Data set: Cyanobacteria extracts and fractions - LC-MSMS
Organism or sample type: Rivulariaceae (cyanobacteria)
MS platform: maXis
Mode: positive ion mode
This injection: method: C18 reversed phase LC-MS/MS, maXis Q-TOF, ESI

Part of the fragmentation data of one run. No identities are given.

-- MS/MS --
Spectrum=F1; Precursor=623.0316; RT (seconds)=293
mass	height
269.921	0.04
287.934	0.05
289.930	0.07
331.943	0.10
351.949	0.08
353.944	0.04
373.954	0.04
393.964	0.18
413.970	0.14
415.967	0.13
455.983	0.18
457.977	0.06
475.989	0.19
477.985	0.36
540.003	0.86
541.006	0.09
558.014	0.30
623.032	1.00

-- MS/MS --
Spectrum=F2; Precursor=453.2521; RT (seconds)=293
mass	height
154.959	0.02
168.076	0.14
297.129	1.00
298.134	0.16
312.903	0.02
331.205	0.05
353.193	0.03
397.185	0.03

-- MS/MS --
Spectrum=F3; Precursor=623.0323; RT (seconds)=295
mass	height
125.963	0.04
269.921	0.04
289.931	0.05
331.943	0.12
351.951	0.08
353.944	0.04
393.963	0.23
395.959	0.04
413.971	0.13
415.966	0.13
455.982	0.17
457.978	0.05
475.989	0.18
477.985	0.29
478.982	0.04
540.004	0.92
541.006	0.10
558.016	0.28
623.032	1.00

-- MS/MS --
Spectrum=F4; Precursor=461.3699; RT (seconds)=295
mass	height
103.024	0.03
105.039	0.49
106.043	0.04
109.070	0.03
134.069	1.00
135.074	0.10
136.946	0.02
179.098	0.05
197.074	0.07
223.093	0.06
225.027	0.03
265.238	0.03
300.276	0.15
301.147	0.12
301.281	0.03
302.149	0.03
341.175	0.02
415.357	0.02
419.228	0.03
441.194	0.02
461.367	0.41

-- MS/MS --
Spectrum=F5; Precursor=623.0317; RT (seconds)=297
mass	height
289.930	0.07
331.944	0.09
351.950	0.07
353.944	0.04
393.964	0.17
395.958	0.04
413.968	0.09
415.966	0.12
455.982	0.16
457.978	0.04
475.990	0.17
477.985	0.29
540.004	0.83
541.006	0.09
558.016	0.25
623.032	1.00

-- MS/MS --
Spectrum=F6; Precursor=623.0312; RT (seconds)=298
mass	height
289.929	0.05
331.944	0.10
351.950	0.06
393.963	0.19
413.970	0.12
415.966	0.09
455.982	0.14
457.979	0.07
475.991	0.18
477.985	0.28
478.980	0.04
540.005	0.82
541.008	0.09
558.014	0.26
623.031	1.00

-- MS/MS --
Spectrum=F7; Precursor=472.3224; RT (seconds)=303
mass	height
83.014	0.05
97.067	0.04
105.038	0.04
107.053	0.11
109.070	0.07
111.013	0.36
121.073	0.08
129.028	1.00
130.031	0.09
135.089	0.14
138.950	0.04
154.023	0.04
163.124	0.06
165.139	0.04
172.038	0.33
173.041	0.07
176.965	0.05
181.142	0.05
190.051	0.17
191.053	0.11
225.023	0.04
235.150	0.05
247.232	0.05
250.940	0.05
257.096	0.04
265.240	0.17
300.280	0.09
317.176	0.04
327.296	0.04
335.181	0.11
339.143	0.10
353.188	0.08
454.311	0.17
455.308	0.09
469.422	0.05
470.339	0.05

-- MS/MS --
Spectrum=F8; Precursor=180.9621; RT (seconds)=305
mass	height
78.985	0.07
84.927	0.14
100.972	1.00
101.920	0.07
101.978	0.10
105.951	0.09
107.921	0.06
118.972	0.05
138.927	0.06
139.983	0.10
140.972	0.06
143.959	0.09
145.951	0.10
158.983	0.24
165.046	0.06
167.063	0.05

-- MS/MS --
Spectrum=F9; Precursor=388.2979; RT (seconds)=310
mass	height
86.025	0.12
102.023	0.07
105.041	0.03
107.981	0.04
132.039	1.00
133.042	0.06
136.947	0.44
145.074	0.06
148.997	0.17
152.920	0.14
154.916	0.06
154.960	0.44
170.933	0.10
172.972	0.13
176.965	0.03
188.897	0.03
188.944	0.09
214.967	0.08
221.129	0.03
230.898	0.03
230.943	0.07
248.954	0.16
250.952	0.05
264.255	0.04
266.242	0.04
266.971	0.05
284.907	0.04
291.921	0.03
294.267	0.08
308.962	0.05
309.163	0.04
322.262	0.06
345.186	0.06
352.275	0.08
370.288	0.04

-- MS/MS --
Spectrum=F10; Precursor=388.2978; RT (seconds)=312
mass	height
86.026	0.14
87.031	0.04
104.039	0.07
114.025	0.04
116.036	0.04
118.021	0.08
132.038	1.00
134.949	0.04
136.948	0.54
137.946	0.04
138.942	0.03
148.998	0.24
152.920	0.13
154.917	0.04
154.961	0.31
156.867	0.04
156.965	0.07
170.935	0.08
172.929	0.12
172.973	0.15
177.068	0.05
188.948	0.05
190.945	0.04
210.900	0.04
214.970	0.11
230.939	0.15
232.938	0.06
232.983	0.04
248.957	0.09
264.256	0.04
299.987	0.04
312.278	0.04
327.173	0.05
340.270	0.05
352.280	0.05
358.290	0.04

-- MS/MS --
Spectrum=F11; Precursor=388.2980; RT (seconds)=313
mass	height
86.025	0.10
111.015	0.04
132.038	0.72
136.948	1.00
145.075	0.05
148.998	0.26
152.919	0.13
154.916	0.08
154.961	0.35
155.964	0.05
159.058	0.10
170.932	0.24
172.930	0.09
172.974	0.25
188.944	0.13
190.944	0.06
207.089	0.05
214.973	0.15
230.944	0.19
233.026	0.05
248.957	0.18
266.970	0.18
281.126	0.05
285.929	0.06
310.258	0.05
327.168	0.06
338.157	0.04
345.181	0.06
388.301	0.07

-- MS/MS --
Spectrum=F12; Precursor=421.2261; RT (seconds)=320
mass	height
81.036	0.03
100.972	0.02
120.937	0.05
124.047	0.03
139.097	0.04
141.064	0.07
146.934	0.02
146.956	0.35
164.971	0.03
167.970	0.03
170.935	0.04
188.902	0.04
203.023	0.06
206.915	0.03
221.037	0.29
222.042	0.05
224.919	0.02
237.078	0.05
247.057	0.03
292.157	0.02
307.804	0.02
321.133	0.72
322.134	0.07
329.694	0.03
418.228	0.03
418.348	0.02
419.311	0.02
421.225	1.00
